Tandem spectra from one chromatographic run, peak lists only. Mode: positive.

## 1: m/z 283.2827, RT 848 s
251.202|999 155.108|562 233.191|388 215.181|261 252.205|177 205.196|147 223.207|115 191.181|89 167.144|78 234.195|65 203.181|64 173.134|55 159.118|54 153.128|54 149.097|46 216.184|42 156.111|40

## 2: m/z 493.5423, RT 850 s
313.276|999 305.210|784 314.279|190 306.214|151 331.286|146 491.337|85

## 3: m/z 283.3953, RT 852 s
251.202|999 233.191|386 215.181|352 205.196|194 252.205|184 191.181|131 234.195|66 159.118|61 173.134|57 216.184|55 149.097|53 149.133|51 167.108|46 223.207|45 163.113|44 153.092|40

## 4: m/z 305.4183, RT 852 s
251.202|999 233.191|361 215.181|353 191.181|164 205.196|94 173.134|63 216.184|44

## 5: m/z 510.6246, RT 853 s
331.286|999 313.276|965 332.290|208 314.279|192 401.292|130 475.329|44

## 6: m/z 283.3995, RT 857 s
205.196|999 251.202|452 215.181|400 233.191|308 149.133|145 206.200|140 159.118|98 216.184|95 173.133|80 252.205|62 149.097|56 161.133|55 163.149|50 234.195|48 155.108|44 176.970|43 153.092|42 167.108|41 187.149|41

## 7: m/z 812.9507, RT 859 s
313.276|999 539.291|880 551.506|535 569.517|401 540.295|251 552.510|205 314.279|169 270.856|142 570.521|142 465.254|100 331.286|91 251.202|84 453.360|81 271.190|64 176.969|51 183.837|49 305.211|45

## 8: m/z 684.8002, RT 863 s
482.387|999 483.390|755 228.146|325 241.193|175 342.218|139 160.796|106 662.451|77 342.720|49

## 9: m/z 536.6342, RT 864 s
357.302|999 339.291|832 483.390|228 358.305|220 265.254|218 340.295|179 409.297|137 299.063|105 283.265|99 391.286|95 501.345|88 427.308|87 341.271|68 247.243|65 266.258|46 170.118|42 359.309|40

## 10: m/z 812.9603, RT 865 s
313.276|999 539.291|948 551.506|649 569.517|436 540.295|233 552.510|226 314.279|174 570.521|149 270.856|146 465.254|110 331.286|91 271.190|74 541.297|54 777.521|52 183.837|51

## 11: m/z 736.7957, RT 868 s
539.397|999 557.408|402 540.401|349 313.276|233 558.411|146 301.166|144 179.800|80 541.404|65 314.279|42

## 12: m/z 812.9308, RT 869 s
313.276|999 539.291|665 540.401|495 551.506|412 569.517|273 540.295|167 552.510|164 314.279|131 270.856|108 570.521|96 309.244|94 541.402|91 539.397|88 737.491|80 331.286|62 465.254|59 271.190|45 559.413|42

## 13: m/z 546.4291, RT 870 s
511.366|999 540.401|555 512.369|292 259.156|235 309.244|206 327.255|161 355.286|92 509.350|87 513.372|60 291.234|46 307.229|46 513.382|45 495.371|44 395.282|43 310.248|41

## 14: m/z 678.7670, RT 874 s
481.355|999 499.366|422 482.358|292 500.369|127 325.276|95 285.244|80 500.470|77 243.124|72

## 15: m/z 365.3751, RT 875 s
307.226|999 363.289|661 251.048|317 363.253|299 176.970|288

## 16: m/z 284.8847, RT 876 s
217.196|999 271.228|967 235.207|418 253.218|273 161.133|258 218.200|174 272.232|172 175.149|155 165.128|153 179.144|150 207.212|104 193.196|88 225.223|88 151.149|85 153.128|80 151.113|70 236.210|69 189.165|68 193.160|51 149.133|49 254.221|45

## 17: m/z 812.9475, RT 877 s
313.276|999 271.228|860 539.291|859 551.506|642 569.517|389 253.218|370 540.295|226 552.510|218 314.279|207 193.196|187 207.212|176 165.128|164 272.232|160 270.856|137 570.520|128 217.196|103 161.133|95 225.223|90 151.149|89 331.286|84 465.254|81 151.113|79 271.190|64 179.144|63 183.837|56 235.207|52 176.969|47 553.513|46

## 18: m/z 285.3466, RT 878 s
217.196|999 271.228|672 235.207|484 238.218|451 253.218|256 161.133|239 218.200|166 175.149|165 207.212|149 165.128|141 179.144|132 272.232|99 151.149|95 193.196|85 236.210|84 225.223|81 189.165|73 153.128|73 151.113|70 254.221|58 149.133|51 215.181|45 193.160|45

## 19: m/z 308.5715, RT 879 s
285.244|999 277.218|813 179.144|177 235.207|166 161.133|151 278.221|147 241.196|124 259.207|119 151.113|112 231.212|95 203.129|91 253.218|85 175.149|76 185.134|73 149.133|68 165.128|64 217.196|61 153.092|61 171.118|58 189.128|53 173.133|50 207.139|47 163.149|41

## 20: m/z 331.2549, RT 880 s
285.244|999 307.226|560 308.230|473 241.197|110 278.221|65 161.133|62 272.232|59 154.115|44 149.133|44

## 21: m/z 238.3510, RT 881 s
153.613|999 176.969|368

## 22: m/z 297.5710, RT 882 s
265.218|999 229.196|414 247.207|385 266.221|193 219.212|189 205.196|176 173.133|117 167.108|91 149.133|90 159.118|89 177.128|84 149.097|79 248.211|75 163.113|75 230.200|71 163.149|70 153.092|69 187.149|62 237.223|59 181.123|58 167.144|47 149.174|45 238.218|45 151.113|44 201.165|44 161.133|41

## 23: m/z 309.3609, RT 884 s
277.218|999 278.221|193 241.197|168 203.129|167 307.226|140 259.207|111 185.134|69 161.133|66 207.139|61 221.155|59 173.134|54 149.133|54 171.118|53 175.149|53 231.212|52 217.196|51 153.092|51 185.118|50 199.149|48 163.149|45 189.129|41

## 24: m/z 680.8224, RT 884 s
483.371|999 484.374|314 313.276|274 245.140|228 501.382|166 161.125|90 314.279|56 502.385|50 485.377|48

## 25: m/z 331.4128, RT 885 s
245.140|999 227.129|286 241.197|158 161.125|132 242.187|107 171.103|82 207.139|67 185.134|63 171.118|59 313.276|41

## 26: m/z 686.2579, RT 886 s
483.371|999 161.124|164 342.710|57 331.226|55 228.809|51

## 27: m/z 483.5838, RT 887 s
227.129|999 481.227|520 171.103|408 283.228|363 241.197|299 343.211|279 465.381|250 176.969|231

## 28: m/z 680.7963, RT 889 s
483.371|999 484.374|326 245.140|314 313.276|238 501.381|187 562.329|154 346.274|90 161.124|78 331.226|67 502.385|64 663.457|54 485.377|46 314.279|40

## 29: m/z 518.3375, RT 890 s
321.175|999 322.178|143 265.112|137 484.374|127 483.265|112 233.122|91 309.139|89 355.286|70 327.255|66 309.244|60 297.244|60 205.127|44 353.165|42 313.276|41

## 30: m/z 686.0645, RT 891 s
321.175|999 371.103|789 355.072|377 684.207|307 372.102|137 429.091|128 265.112|123 667.538|121 297.244|113 373.083|110 322.178|104 176.969|89 356.071|76

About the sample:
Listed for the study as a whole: Synechococcus, environmental samples
MS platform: solariX
Preparation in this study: Solid-phase extraction of DOM (PPL), LC-MS/MS in positive mode on a solariX instrument.
Sample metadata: material: marine dissolved organic matter extract; method: positive mode MS2, solariX
Dataset: DOM Interlab-LCMS 2021- Lab 023
